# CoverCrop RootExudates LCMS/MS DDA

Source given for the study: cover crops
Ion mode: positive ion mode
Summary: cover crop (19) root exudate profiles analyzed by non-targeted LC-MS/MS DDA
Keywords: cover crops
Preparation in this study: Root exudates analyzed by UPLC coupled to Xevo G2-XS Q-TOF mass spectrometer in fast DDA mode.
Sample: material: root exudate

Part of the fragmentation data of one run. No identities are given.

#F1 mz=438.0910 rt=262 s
112.0899 / 4
126.0570 / 4
136.0468 / 5
145.0354 / 4
149.0232 / 6
172.0787 / 5
177.0550 / 16
208.1283 / 5
230.0774 / 10
244.1605 / 4
245.8983 / 4
262.0475 / 4
357.0215 / 100
367.1813 / 5
375.0437 / 4
420.2260 / 5
421.1756 / 4
421.2050 / 6

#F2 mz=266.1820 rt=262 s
93.0678 / 5
95.0610 / 10
95.0678 / 12
98.0335 / 6
104.0499 / 8
123.0468 / 10
137.1064 / 6
149.0226 / 5
151.1110 / 7
183.0474 / 6
210.0161 / 6
220.1694 / 13
221.2005 / 14
221.2097 / 14
222.2077 / 7
225.1126 / 8
249.1977 / 100
250.2083 / 14

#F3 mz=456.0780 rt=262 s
112.1087 / 4
121.0282 / 5
121.1095 / 7
126.1303 / 5
137.0279 / 4
172.0742 / 5
186.0686 / 3
204.0816 / 5
207.0618 / 3
261.0939 / 3
339.0171 / 7
354.1483 / 4
374.0273 / 100
375.0266 / 6
375.0412 / 4
396.2648 / 4
429.1863 / 5
439.2379 / 9

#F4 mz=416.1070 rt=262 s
91.0526 / 22
91.0594 / 10
119.0484 / 4
163.0751 / 5
163.0835 / 3
191.0724 / 100
192.0748 / 14
357.0130 / 10
357.0313 / 7

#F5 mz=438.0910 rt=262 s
100.0803 / 3
114.0978 / 3
126.0565 / 6
145.0276 / 4
177.0599 / 5
208.1395 / 3
230.0711 / 3
230.0801 / 11
230.0888 / 4
273.0626 / 6
357.0165 / 100
358.0310 / 4
375.0338 / 3
379.0311 / 3
381.1342 / 3
388.2046 / 3
421.2095 / 5

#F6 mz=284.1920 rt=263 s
81.0705 / 5
93.0699 / 5
107.0872 / 4
121.1019 / 8
131.0837 / 3
138.1277 / 14
148.1130 / 9
149.0986 / 4
166.1231 / 85
167.1058 / 4
167.1259 / 5
184.1336 / 100
185.1367 / 6
202.1445 / 3

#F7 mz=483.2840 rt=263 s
141.1007 / 4
172.1328 / 5
210.1307 / 4
264.2325 / 100
265.2302 / 7
265.2438 / 7
282.2432 / 87
282.2614 / 13
283.2466 / 22
300.2566 / 55
301.2553 / 4
323.9754 / 4
385.9730 / 7
447.2838 / 13
447.3029 / 12
448.3163 / 3
465.3026 / 4
483.2849 / 4

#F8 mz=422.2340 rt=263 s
111.0908 / 47
121.0542 / 40
135.0784 / 40
149.0262 / 100
197.1787 / 48
207.0635 / 91
227.1487 / 69
248.1366 / 60
265.1150 / 84
269.0724 / 48
315.0997 / 42
319.2111 / 50
337.2093 / 43
340.1344 / 44
354.6780 / 56
363.2004 / 60
404.1958 / 67
404.2594 / 53

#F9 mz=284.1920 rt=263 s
79.0546 / 3
81.0698 / 5
83.0884 / 3
93.0712 / 7
121.1011 / 8
131.0847 / 7
138.1283 / 17
148.1127 / 8
149.0976 / 4
166.1227 / 84
167.1078 / 5
167.1250 / 5
184.1334 / 100
185.1378 / 7
202.1471 / 4

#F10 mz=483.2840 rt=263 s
172.1242 / 6
172.1358 / 13
264.2316 / 86
265.2325 / 9
276.7259 / 5
282.2439 / 100
283.2487 / 6
300.2539 / 49
301.2643 / 11
345.7899 / 5
369.2299 / 6
385.9749 / 10
428.1876 / 10
437.2244 / 6
447.2763 / 5
447.2956 / 27
466.1825 / 5
466.2605 / 7

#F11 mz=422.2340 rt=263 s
180.1076 / 18
192.1154 / 14
199.0359 / 13
255.0827 / 21
266.0600 / 11
289.1358 / 11
290.1649 / 11
303.1066 / 16
308.0982 / 25
323.1558 / 13
337.2157 / 16
340.0646 / 13
360.2188 / 12
376.1859 / 11
377.1873 / 19
405.1444 / 12
405.2402 / 16
422.2368 / 100

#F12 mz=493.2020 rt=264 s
129.0764 / 51
138.0559 / 45
217.1078 / 33
305.2185 / 33
323.1016 / 63
336.2239 / 84
348.2224 / 43
348.2344 / 58
360.1100 / 36
372.1159 / 71
393.7332 / 36
435.2215 / 100
447.1436 / 43
454.2297 / 50
458.2435 / 38
475.1664 / 75
476.2885 / 82
477.2344 / 37

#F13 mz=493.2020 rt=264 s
116.0777 / 26
173.1352 / 32
193.0955 / 26
233.1510 / 28
246.1674 / 26
265.1083 / 29
281.1493 / 29
287.1133 / 44
303.2217 / 27
323.1255 / 35
336.2195 / 36
348.2282 / 100
351.2332 / 24
358.1551 / 39
435.2134 / 53
435.2291 / 81
447.2042 / 34
476.1868 / 46

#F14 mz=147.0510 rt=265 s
77.0401 / 26
79.0507 / 6
79.0570 / 8
91.0535 / 45
92.0564 / 4
101.0350 / 4
103.0525 / 11
107.0506 / 100
117.0692 / 4
117.0756 / 15
119.0850 / 8
127.0534 / 13
128.0595 / 11
128.0670 / 13
131.0490 / 43
131.0567 / 24
132.0562 / 48
145.0675 / 5

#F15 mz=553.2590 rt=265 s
137.0489 / 60
224.1407 / 59
259.1120 / 55
266.1177 / 46
296.1973 / 42
310.1422 / 46
311.1921 / 47
322.2115 / 41
335.1392 / 52
359.1544 / 89
423.1725 / 69
438.7496 / 43
447.0287 / 66
482.2666 / 100
508.1440 / 51
510.2199 / 48
535.2507 / 69
536.3484 / 52

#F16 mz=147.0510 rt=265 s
77.0408 / 12
78.0483 / 7
79.0568 / 4
91.0564 / 61
103.0559 / 8
103.0622 / 6
107.0502 / 100
115.0470 / 3
115.0534 / 7
115.0598 / 4
117.0736 / 13
119.0885 / 9
120.0886 / 8
128.0604 / 7
128.0685 / 14
129.0736 / 4
131.0502 / 44
132.0577 / 43

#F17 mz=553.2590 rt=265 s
102.0553 / 47
149.0255 / 56
184.1470 / 72
233.1633 / 49
266.1466 / 47
303.1232 / 74
311.1809 / 100
330.1826 / 52
339.0918 / 45
347.0973 / 97
394.2108 / 56
396.0518 / 70
412.6668 / 48
419.1429 / 65
436.2487 / 47
511.1855 / 56
518.2888 / 51
530.2122 / 57

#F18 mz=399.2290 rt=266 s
89.0574 / 10
89.0630 / 7
130.0531 / 8
133.0913 / 13
143.1055 / 13
143.1134 / 9
193.0703 / 37
209.0555 / 7
211.0818 / 100
212.0839 / 11
227.0582 / 9
236.0738 / 7
241.1217 / 11
381.1668 / 11
381.1833 / 10
381.2037 / 9
382.1737 / 16
382.1891 / 14

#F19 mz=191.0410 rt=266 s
90.0499 / 28
91.0546 / 90
102.0463 / 20
105.0310 / 22
115.0564 / 27
117.0301 / 23
117.0727 / 20
118.0412 / 26
119.0497 / 66
120.0592 / 30
121.0682 / 22
132.0566 / 44
133.0139 / 37
133.0273 / 100
133.0372 / 31
147.0457 / 24
148.0522 / 49
163.0794 / 26

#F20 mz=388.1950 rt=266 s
109.0695 / 20
110.0540 / 15
112.1126 / 11
137.0596 / 52
137.0692 / 37
155.0505 / 12
170.1146 / 11
170.1260 / 53
192.1373 / 100
193.1467 / 12
194.1145 / 35
194.1244 / 46
211.1381 / 11
216.0921 / 12
234.1618 / 23
328.1894 / 78
328.2095 / 15
340.2040 / 12

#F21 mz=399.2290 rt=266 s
81.0697 / 17
89.0592 / 20
99.0805 / 15
99.0860 / 21
133.0840 / 35
133.0919 / 39
149.0850 / 19
193.0765 / 77
209.0459 / 19
211.0856 / 100
212.0861 / 36
213.0834 / 15
215.0513 / 19
227.0612 / 39
241.1236 / 32
250.0799 / 17
381.1705 / 55
381.1822 / 31

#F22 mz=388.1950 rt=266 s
109.0835 / 14
110.0636 / 10
110.1024 / 11
111.0581 / 11
135.0625 / 10
137.0597 / 55
142.1278 / 11
170.1170 / 46
192.1395 / 83
193.1479 / 10
194.1200 / 98
228.1162 / 10
273.0980 / 10
328.1931 / 100
329.2001 / 13
340.2091 / 22
352.2059 / 15
370.2014 / 16

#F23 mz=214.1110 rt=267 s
65.9966 / 5
83.0844 / 10
83.0901 / 4
86.0620 / 100
93.0351 / 10
96.0438 / 10
97.0284 / 9
105.0689 / 5
114.0533 / 26
114.0900 / 8
115.0538 / 7
121.0280 / 70
121.0390 / 18
121.0925 / 4
145.1037 / 4
168.1354 / 12
185.0903 / 4
196.0843 / 7

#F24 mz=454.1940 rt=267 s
104.1080 / 46
125.0073 / 5
184.0745 / 100
185.0775 / 3
205.1707 / 4
253.1389 / 5
254.1816 / 3
323.1437 / 3
436.2137 / 5

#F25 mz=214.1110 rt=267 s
72.9400 / 6
83.0866 / 16
83.0915 / 8
86.0598 / 100
87.0447 / 4
93.0279 / 4
96.0433 / 9
97.0311 / 7
114.0554 / 48
121.0298 / 27
141.0689 / 5
150.0336 / 6
153.0631 / 3
154.1273 / 5
168.1399 / 11
168.1491 / 4
169.0889 / 4

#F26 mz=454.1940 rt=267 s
86.0956 / 5
104.1078 / 57
170.1220 / 4
177.1327 / 6
184.0723 / 100
185.0786 / 5
204.0992 / 4
241.1959 / 4
254.1466 / 6
258.1103 / 8
271.1511 / 5
285.1482 / 5
302.1443 / 8
320.1460 / 5
327.2896 / 5
331.1470 / 5
368.1854 / 6
436.2002 / 9

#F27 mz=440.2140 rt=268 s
86.0930 / 3
86.1028 / 10
104.1014 / 8
104.1089 / 39
112.1149 / 4
114.0932 / 8
114.0991 / 4
125.0036 / 3
134.1042 / 4
184.0731 / 100
184.0817 / 30
214.1497 / 10
227.1724 / 3
258.1168 / 3
336.1521 / 3
395.1577 / 4
422.2224 / 9
422.2384 / 4

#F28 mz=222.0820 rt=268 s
83.0839 / 10
95.0825 / 4
107.0839 / 6
120.0866 / 6
122.0246 / 100
123.0277 / 8
133.0706 / 7
136.0334 / 11
137.0251 / 7
139.0661 / 4
141.0160 / 6
141.0267 / 5
142.0692 / 7
162.0953 / 6
165.0714 / 8
204.1023 / 16
205.1054 / 4
206.1571 / 5

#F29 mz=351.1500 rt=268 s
123.9863 / 30
163.0801 / 29
178.0568 / 34
181.1038 / 35
205.0677 / 32
205.1051 / 34
241.1408 / 29
251.0626 / 34
251.1499 / 40
264.2010 / 41
275.1275 / 37
289.0507 / 34
293.1351 / 69
307.1560 / 56
311.1804 / 69
333.1418 / 41
333.1705 / 100
334.2607 / 39

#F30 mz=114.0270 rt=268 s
58.0296 / 15
61.0061 / 16
63.0288 / 15
65.0405 / 20
74.0164 / 30
74.0226 / 16
89.0377 / 100
89.0455 / 52

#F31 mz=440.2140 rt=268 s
86.0992 / 8
104.1080 / 33
111.0882 / 5
178.1336 / 4
184.0741 / 100
184.1141 / 5
191.1340 / 5
199.1530 / 12
236.0806 / 6
239.1735 / 6
258.1116 / 10
281.1053 / 5
362.1823 / 7
370.2177 / 4
383.2395 / 4
395.2567 / 6
422.2454 / 6
423.2814 / 4

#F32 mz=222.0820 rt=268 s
78.0346 / 10
79.0533 / 11
81.9632 / 15
91.0526 / 10
95.9750 / 14
107.0509 / 11
107.0867 / 13
113.0695 / 17
118.0656 / 10
122.0224 / 100
122.0291 / 51
131.0822 / 10
134.0840 / 9
140.9637 / 10
141.0206 / 11
160.0754 / 10
180.0301 / 11
204.1021 / 32

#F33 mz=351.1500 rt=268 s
114.0259 / 27
121.0295 / 29
126.1339 / 21
150.0597 / 28
224.0323 / 22
235.1297 / 19
269.1064 / 36
270.1113 / 22
287.1950 / 33
289.1515 / 20
293.1252 / 18
297.2690 / 35
307.1561 / 38
311.1805 / 100
333.1633 / 31
334.1772 / 20
334.2352 / 26
351.1476 / 24

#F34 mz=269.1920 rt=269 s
60.0439 / 3
83.0820 / 4
83.0870 / 5
85.0704 / 3
100.1136 / 4
105.0658 / 6
107.0863 / 4
112.1126 / 100
142.1259 / 3
152.1467 / 6
158.1168 / 14
170.1183 / 11
170.1282 / 4
170.1526 / 4
171.1283 / 3
187.1397 / 12
187.1494 / 6
188.1553 / 4

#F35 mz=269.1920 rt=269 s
60.0436 / 3
83.0865 / 7
88.0393 / 5
93.0737 / 3
100.1122 / 5
105.0676 / 14
112.1131 / 100
113.1142 / 3
135.1176 / 9
142.1256 / 5
152.1447 / 3
158.1180 / 23
170.1185 / 9
187.1455 / 27

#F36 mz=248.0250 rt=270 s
108.0218 / 25
121.0488 / 6
121.0943 / 9
141.1170 / 4
146.0225 / 6
149.0486 / 60
150.0492 / 7
163.0323 / 5
177.0439 / 54
179.0315 / 5
183.0934 / 5
188.0325 / 31
188.0423 / 6
189.0401 / 5
205.0386 / 68
206.0426 / 7
233.0322 / 100
234.0344 / 10

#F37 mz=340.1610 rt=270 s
135.0818 / 26
138.0992 / 4
152.1108 / 6
204.9568 / 3
206.0658 / 6
212.1084 / 100
213.1121 / 9
240.0982 / 10
240.1066 / 19
241.0724 / 4
241.1118 / 5
258.1130 / 24
258.1293 / 15
259.1130 / 4
259.1215 / 8
311.0891 / 4
322.2085 / 3
323.2418 / 5

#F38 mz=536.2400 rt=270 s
87.0589 / 22
158.0281 / 100
162.1356 / 28
172.0977 / 26
176.0397 / 36
191.1126 / 22
195.1360 / 24
264.0740 / 27
267.1271 / 24
273.1520 / 81
407.2141 / 23
429.7382 / 22
437.3414 / 24
438.2785 / 32
448.2422 / 35
452.2179 / 25
518.2474 / 28
536.2410 / 57

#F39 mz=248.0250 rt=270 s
107.0386 / 10
108.0180 / 8
108.0270 / 9
121.0514 / 12
121.0907 / 7
122.0957 / 30
123.0506 / 7
140.1043 / 12
146.0188 / 10
146.0281 / 11
148.1122 / 8
149.0473 / 41
177.0437 / 67
188.0342 / 18
189.0461 / 11
205.0374 / 75
233.0332 / 100
234.0421 / 12

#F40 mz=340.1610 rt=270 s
135.0786 / 22
138.0928 / 6
171.8753 / 4
183.0797 / 6
205.0996 / 5
209.0777 / 4
212.1076 / 100
213.1085 / 9
213.2007 / 4
230.1184 / 5
240.0943 / 4
240.1035 / 10
240.1149 / 3
241.1078 / 5
258.1090 / 18
258.1191 / 21
259.1211 / 5
304.1541 / 4

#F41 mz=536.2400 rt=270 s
120.0823 / 31
121.0976 / 35
157.0985 / 32
158.0269 / 45
159.0716 / 36
176.0348 / 86
176.0446 / 100
176.0531 / 49
194.1244 / 31
226.1552 / 31
343.1050 / 47
390.2009 / 38
407.2238 / 54
426.2849 / 40
431.2224 / 39
438.1633 / 33
439.1047 / 32
451.3503 / 63

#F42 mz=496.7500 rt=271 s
70.0649 / 12
70.0700 / 14
116.0720 / 18
152.0586 / 12
172.0748 / 18
184.1211 / 17
201.1233 / 16
212.1039 / 100
212.1184 / 25
229.1200 / 28
274.1967 / 10
325.1855 / 46
326.1922 / 14
327.1707 / 11
410.2692 / 11
420.2398 / 9
450.2679 / 14
480.2711 / 19

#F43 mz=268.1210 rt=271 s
91.0544 / 54
93.0724 / 75
96.0777 / 50
110.0642 / 38
123.0620 / 38
125.0589 / 64
156.0477 / 42
169.1008 / 48
186.0937 / 100
186.1032 / 94
187.0557 / 98
187.0660 / 67
187.1456 / 79
209.1337 / 43
211.0767 / 48
213.0299 / 68
237.1242 / 71
253.1444 / 43

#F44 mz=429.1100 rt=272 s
100.1127 / 12
108.0811 / 100
144.0718 / 14
190.1259 / 54
208.1373 / 10
215.0533 / 68
215.0654 / 27
215.0905 / 22
226.1431 / 11
237.0753 / 11
244.1480 / 26
244.1611 / 63
245.1625 / 13
262.1718 / 26
393.2406 / 11
394.2415 / 10
411.2188 / 14
412.1773 / 13

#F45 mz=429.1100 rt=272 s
81.0717 / 17
81.0783 / 12
108.0818 / 100
112.1198 / 16
144.0648 / 11
157.0469 / 23
190.1172 / 21
190.1292 / 29
208.1351 / 28
208.1433 / 11
215.0532 / 97
215.0975 / 15
244.1520 / 50
244.1665 / 14
257.1185 / 15
262.1603 / 11
325.0901 / 22
393.2453 / 16

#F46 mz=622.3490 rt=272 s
89.0609 / 21
103.0405 / 100
110.0354 / 8
124.0483 / 14
131.0769 / 8
133.0857 / 32
147.0661 / 23
177.1092 / 16
177.1169 / 18
221.1380 / 8
235.1101 / 11
235.1216 / 30
251.1452 / 9
265.1677 / 9
413.0748 / 10
580.3019 / 9
605.2097 / 12
605.3384 / 12

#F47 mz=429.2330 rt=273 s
108.0800 / 100
108.0868 / 52
109.0887 / 8
148.1220 / 8
186.1173 / 9
190.1251 / 88
191.1237 / 9
215.0559 / 26
215.0701 / 10
226.1449 / 22
237.0737 / 11
244.1545 / 96
244.1660 / 20
245.1521 / 9
245.1628 / 12
262.1645 / 16
294.1404 / 9
393.2337 / 13

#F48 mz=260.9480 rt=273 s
91.0573 / 18
105.0699 / 12
107.0465 / 11
108.0881 / 9
119.0477 / 57
121.0296 / 49
121.0640 / 10
133.0686 / 100
134.0670 / 34
134.0741 / 51
134.0811 / 16
145.1170 / 12
152.0736 / 10
159.0887 / 9
180.1017 / 31
187.1183 / 10
216.1090 / 14
232.9474 / 31

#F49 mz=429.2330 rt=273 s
81.0706 / 9
108.0501 / 11
108.0807 / 91
108.0862 / 36
109.0884 / 14
142.1232 / 10
190.1227 / 71
190.1334 / 17
191.1253 / 6
208.1353 / 7
215.0565 / 28
215.0897 / 10
226.1462 / 21
244.1550 / 100
262.1617 / 10
262.1754 / 27
312.1527 / 7
393.2368 / 21

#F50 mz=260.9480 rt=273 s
91.0538 / 12
105.0713 / 17
119.0452 / 20
119.0530 / 39
120.0527 / 18
121.0296 / 93
122.0320 / 15
133.0677 / 100
134.0715 / 67
134.0808 / 15
147.0791 / 33
154.0779 / 13
173.0648 / 16
180.1034 / 26
180.1127 / 21
202.1599 / 15
232.9446 / 21
232.9563 / 14

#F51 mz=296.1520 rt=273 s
83.0850 / 22
91.0568 / 16
114.0570 / 76
115.0626 / 24
126.0766 / 15
128.1522 / 17
164.0303 / 17
176.1633 / 23
188.0428 / 35
196.1358 / 26
196.1489 / 15
196.1589 / 18
197.0441 / 48
197.1331 / 13
197.1428 / 45
213.0616 / 17
279.2464 / 23
296.1483 / 100

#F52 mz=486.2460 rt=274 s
108.0447 / 10
108.0793 / 6
126.0551 / 6
190.1230 / 14
207.1085 / 5
208.1342 / 17
208.1465 / 6
286.1739 / 3
357.0988 / 4
372.2973 / 3
383.2070 / 3
432.2418 / 5
450.2541 / 47
451.2418 / 4
451.2555 / 8
468.2607 / 100
469.2630 / 21
469.2857 / 4

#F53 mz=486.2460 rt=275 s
108.0485 / 5
108.0816 / 9
126.0554 / 6
165.0943 / 4
190.1259 / 19
208.1347 / 24
223.1446 / 4
226.1470 / 7
244.1585 / 7
285.0930 / 4
340.2948 / 4
432.2441 / 7
450.2503 / 65
451.2420 / 4
451.2562 / 4
468.2603 / 100
469.2612 / 16
469.2806 / 15

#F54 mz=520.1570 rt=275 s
84.0820 / 40
86.0978 / 63
87.0469 / 45
197.0733 / 41
240.1131 / 55
269.1671 / 56
276.1312 / 42
319.2256 / 42
352.1337 / 78
352.1493 / 100
398.2062 / 41
421.1703 / 46
459.2420 / 75
477.2322 / 41
484.3502 / 45
502.3411 / 53
503.2664 / 64
511.3849 / 44

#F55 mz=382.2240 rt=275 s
98.0991 / 69
104.1034 / 57
121.1091 / 41
131.0862 / 32
147.1196 / 59
162.1286 / 32
173.0965 / 40
184.0775 / 43
190.1208 / 51
191.1167 / 33
191.1405 / 32
208.1380 / 100
269.1365 / 42
283.1760 / 35
364.2310 / 37
364.2532 / 95
365.2013 / 75
365.2510 / 78

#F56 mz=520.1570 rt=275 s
114.0950 / 74
169.0582 / 48
240.1548 / 62
250.1147 / 65
272.0667 / 50
273.0680 / 46
273.0824 / 46
274.1085 / 86
307.1125 / 40
316.1664 / 52
333.1389 / 59
348.2330 / 53
352.1382 / 100
422.1648 / 46
481.1889 / 46
484.2667 / 47
486.1964 / 47
502.1978 / 41

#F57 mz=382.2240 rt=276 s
104.1086 / 63
119.0834 / 48
125.1097 / 45
151.1194 / 70
159.1283 / 60
171.1208 / 40
184.0710 / 45
184.0778 / 66
190.1309 / 92
208.1313 / 62
244.1533 / 72
250.2246 / 45
262.1861 / 45
272.2092 / 100
301.1852 / 42
323.1882 / 47
341.1845 / 48
364.2329 / 49

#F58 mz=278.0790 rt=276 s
107.0519 / 3
121.0291 / 46
122.0330 / 33
123.0464 / 5
162.0660 / 4
162.1015 / 5
162.1111 / 5
172.0874 / 6
173.0511 / 5
179.1195 / 8
189.0967 / 3
190.0964 / 19
201.0471 / 100
218.0880 / 3

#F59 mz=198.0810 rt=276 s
69.0403 / 34
98.0247 / 50
99.0051 / 53
99.0108 / 31
115.0547 / 50
116.0344 / 100
116.0427 / 48
127.0601 / 29
128.0629 / 91
141.0685 / 35
141.0777 / 28
142.0744 / 30
151.0552 / 29
152.0620 / 49
169.0694 / 74
171.0869 / 37
182.0999 / 81
183.1008 / 37

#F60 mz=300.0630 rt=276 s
107.0466 / 26
114.0890 / 30
121.0286 / 100
121.0380 / 19
121.1076 / 17
143.0812 / 18
148.1258 / 30
159.0982 / 17
177.0318 / 14
182.1270 / 21
192.0634 / 17
201.0555 / 28
205.1246 / 25
213.1645 / 14
218.1184 / 30
219.0845 / 17
265.1903 / 14
271.0753 / 15

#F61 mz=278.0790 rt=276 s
121.0295 / 54
122.0336 / 40
123.0383 / 5
124.0527 / 3
135.0792 / 4
146.0721 / 4
159.0860 / 3
162.1012 / 5
172.0836 / 7
179.1169 / 7
186.1043 / 4
190.0953 / 21
197.1311 / 4
201.0464 / 100

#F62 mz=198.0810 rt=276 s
70.0296 / 24
83.0881 / 29
98.0254 / 21
99.0085 / 65
115.0550 / 18
116.0311 / 26
116.0384 / 28
116.9761 / 27
128.0643 / 63
141.0670 / 41
141.0819 / 28
142.0781 / 30
152.0649 / 100
153.0694 / 20
171.0796 / 30
181.0661 / 28
182.0875 / 19
182.0965 / 28

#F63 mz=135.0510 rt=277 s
65.0370 / 6
67.0565 / 5
77.0368 / 35
77.0436 / 44
79.0594 / 19
80.0539 / 4
91.0480 / 8
91.0579 / 20
92.0500 / 4
105.0707 / 7
107.0499 / 100
108.0503 / 8
108.0603 / 4
115.0526 / 7
119.0398 / 11
120.0790 / 4
120.0932 / 8
121.0900 / 4

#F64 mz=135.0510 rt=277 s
68.9941 / 22
77.0379 / 56
77.0442 / 26
79.0546 / 13
91.0533 / 55
91.0630 / 19
95.0496 / 10
95.0559 / 15
105.0691 / 14
105.0783 / 8
107.0514 / 100
108.0487 / 12
115.0530 / 11
117.0488 / 12
119.0368 / 13
119.0457 / 17
120.0623 / 16
120.0796 / 26

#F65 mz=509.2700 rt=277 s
100.1121 / 60
143.1173 / 61
179.1152 / 95
185.0820 / 56
243.1197 / 53
309.1605 / 49
348.0121 / 47
375.1329 / 56
385.6674 / 100
395.6627 / 45
409.6829 / 52
413.0849 / 51
436.3042 / 66
447.0837 / 65
447.2452 / 50
467.1701 / 49
468.2572 / 81
493.2573 / 47

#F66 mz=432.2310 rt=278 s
110.0979 / 4
126.0559 / 12
190.1224 / 6
208.1329 / 29
208.1433 / 10
226.1437 / 7
244.1581 / 6
294.0927 / 4
396.2374 / 48
397.2472 / 13
414.2508 / 100
415.2493 / 11
415.2603 / 4
432.2276 / 5

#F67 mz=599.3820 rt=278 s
114.0854 / 23
125.0769 / 15
228.1580 / 78
228.1704 / 24
340.2631 / 36
341.2444 / 41
355.2193 / 20
355.2364 / 23
358.2702 / 51
359.2755 / 15
436.3166 / 19
454.3295 / 71
455.3337 / 17
468.3071 / 58
581.3857 / 100
581.4084 / 33
582.3882 / 44
582.4113 / 23

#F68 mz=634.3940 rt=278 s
87.0415 / 11
89.0599 / 27
133.0848 / 100
173.1005 / 6
177.1201 / 18
219.1221 / 6
259.0983 / 11
303.0706 / 10
341.0972 / 6
349.2139 / 7
432.6657 / 11
438.1627 / 7
450.3167 / 6
464.2659 / 7
559.1649 / 10
575.4162 / 8
598.2883 / 8
602.2809 / 7

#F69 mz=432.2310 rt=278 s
108.0400 / 3
110.0930 / 5
126.0554 / 22
144.0699 / 3
171.1007 / 5
190.1236 / 5
208.1332 / 32
209.1336 / 3
226.1454 / 9
244.1528 / 5
244.1636 / 5
396.2408 / 37
397.2419 / 12
414.2502 / 100
415.2533 / 13

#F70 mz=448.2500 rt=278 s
100.1165 / 84
134.0426 / 60
136.0709 / 61
147.1190 / 68
196.0948 / 66
238.1857 / 68
245.1150 / 100
254.1943 / 86
269.1164 / 84
292.1449 / 70
306.9807 / 56
339.2005 / 75
398.0749 / 60
403.1803 / 58
408.1203 / 91
408.1607 / 56
430.1664 / 87
430.1899 / 78

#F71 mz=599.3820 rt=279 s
184.0753 / 16
228.1628 / 36
323.2253 / 18
323.2408 / 16
337.2094 / 19
341.2462 / 88
355.2206 / 21
358.2690 / 27
436.3156 / 29
454.3214 / 29
454.3378 / 29
455.3177 / 16
468.3061 / 29
468.3279 / 18
494.2686 / 16
563.3802 / 41
581.3901 / 100
582.3973 / 17

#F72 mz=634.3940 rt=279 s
87.0444 / 13
89.0601 / 75
89.0693 / 25
131.0675 / 7
133.0864 / 100
177.1094 / 30
177.1189 / 11
221.1435 / 10
246.0883 / 8
343.0631 / 7
377.7322 / 14
394.4207 / 10
447.6662 / 6
502.1208 / 8
576.1523 / 7
577.1606 / 7
595.1147 / 6
612.7888 / 8

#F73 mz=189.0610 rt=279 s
91.0536 / 42
103.0555 / 24
105.0731 / 41
107.0496 / 60
115.0539 / 47
117.0686 / 27
127.0516 / 29
128.0635 / 91
131.0463 / 48
131.0523 / 47
132.0517 / 28
132.0607 / 37
133.0632 / 35
145.0647 / 62
146.0733 / 55
160.0526 / 82
161.0614 / 25
174.0673 / 100

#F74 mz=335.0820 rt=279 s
103.0601 / 22
126.0874 / 20
163.0414 / 28
164.0790 / 28
166.0873 / 94
166.0944 / 27
167.0993 / 32
193.0971 / 62
197.0499 / 25
215.0511 / 100
215.0635 / 36
216.0592 / 26
253.1182 / 26
274.1263 / 21
275.1748 / 28
275.1880 / 36
276.1280 / 21
307.1331 / 23
